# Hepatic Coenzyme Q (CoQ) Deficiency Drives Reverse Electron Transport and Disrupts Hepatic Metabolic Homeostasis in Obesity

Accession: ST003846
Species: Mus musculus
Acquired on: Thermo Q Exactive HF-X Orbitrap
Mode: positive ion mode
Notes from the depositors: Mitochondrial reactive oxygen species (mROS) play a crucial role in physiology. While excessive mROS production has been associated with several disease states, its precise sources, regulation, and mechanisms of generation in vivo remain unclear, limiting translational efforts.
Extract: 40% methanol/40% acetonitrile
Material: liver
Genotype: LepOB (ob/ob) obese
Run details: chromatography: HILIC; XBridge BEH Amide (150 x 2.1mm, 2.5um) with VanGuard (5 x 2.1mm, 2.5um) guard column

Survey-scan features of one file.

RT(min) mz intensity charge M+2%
6.40 134.019 4.0e5 - -
6.40 88.076 2.3e5 - -
6.42 146.093 1.6e6 1 -
6.42 90.056 8.9e5 1 -
6.44 162.113 8.8e7 1 1
6.44 184.095 2.6e6 1 1
6.44 163.110 3.0e5 - -
6.44 125.021 2.9e5 - -
6.50 247.058 4.2e5 - -
6.50 132.102 3.0e5 1 -
6.50 131.962 3.0e5 - -
6.52 181.033 3.9e5 - -
6.57 87.045 7.3e5 1 -
6.59 118.087 1.0e7 1 -
6.59 100.076 1.6e6 1 -
6.59 129.066 2.3e5 - -
6.61 220.971 2.4e5 - -
6.70 173.079 2.6e6 1 -
6.75 90.056 1.2e6 1 -
6.75 74.097 2.2e5 - -
6.77 132.066 4.9e5 1 -
6.77 207.088 3.7e5 1 -
6.79 88.076 5.2e5 - -
6.79 217.130 4.2e5 1 -
6.83 175.108 3.4e5 1 -
6.83 241.030 2.9e5 1 -
6.85 365.106 5.3e6 1 2
6.85 381.080 8.1e5 1 7
6.85 288.075 5.5e5 1 5
6.85 100.113 3.4e5 - -
6.85 359.125 2.0e5 1 -
6.87 122.082 9.3e5 1 -
6.87 360.150 5.6e5 1 -
6.87 325.113 3.3e5 1 -
6.92 406.132 2.5e5 1 -
6.92 168.123 2.4e5 - -
6.92 131.082 2.2e5 - -
6.97 76.040 5.4e5 - -
6.99 147.077 2.2e5 - -
7.01 188.007 5.2e5 - -
7.01 104.071 5.0e5 1 -
7.01 87.045 2.0e5 - -
7.05 283.084 1.0e6 1 4
7.05 244.075 3.6e5 1 5
7.05 261.102 3.3e5 1 4
7.05 220.106 2.4e5 - -
7.05 299.058 2.4e5 1 6
7.14 88.076 5.2e5 - -
7.14 134.081 2.0e5 - -
7.16 186.009 1.2e6 - -
7.16 120.066 5.3e5 1 -
7.16 180.979 2.6e5 - -
7.18 146.118 5.3e6 1 -
7.27 102.056 1.9e5 - -
7.29 147.077 3.9e7 1 1
7.29 130.050 3.9e7 1 1
7.29 169.059 1.2e7 1 1
7.29 84.045 5.0e6 - -
7.29 151.048 3.1e6 1 -
7.29 152.032 2.6e6 1 -
7.29 148.080 2.3e6 1 -
7.29 131.053 2.2e6 1 -
7.29 191.041 1.9e6 1 -
7.29 185.033 9.6e5 1 7
7.29 359.092 6.6e5 1 -
7.29 527.143 5.6e5 1 3
7.29 101.072 5.5e5 - -
7.29 315.128 4.4e5 1 -
7.29 337.110 4.1e5 1 -
7.29 226.050 2.9e5 1 -
7.29 521.126 2.8e5 1 -
7.29 167.022 2.5e5 - -
7.29 208.999 2.0e5 - -
7.29 331.093 2.0e5 1 -
7.29 695.194 1.9e5 1 -
7.29 262.129 1.9e5 - -
7.31 144.982 2.0e7 1 44
7.31 103.956 4.6e6 - -
7.31 105.954 2.2e6 1 -
7.31 131.962 4.5e5 - -
7.33 235.913 1.2e6 1 22
7.33 133.960 2.5e5 - -
7.35 233.915 1.4e6 - -
7.35 254.072 3.1e5 1 44
7.41 448.143 8.8e5 1 -
7.43 296.066 1.9e6 1 1
7.43 705.247 2.0e5 - -
7.46 280.092 1.5e7 1 1
7.46 221.019 5.0e5 1 -
7.46 553.169 4.2e5 1 -
7.48 258.110 6.7e7 1 1
7.48 537.195 9.9e6 1 3
7.48 160.133 8.6e6 1 -
7.48 104.108 5.4e6 1 -
7.48 515.214 8.0e5 1 4
7.48 794.299 5.4e5 1 -
7.48 304.176 3.7e5 1 -
7.48 184.074 2.4e5 - -
7.48 259.108 2.4e5 - -
7.48 336.088 1.9e5 - -
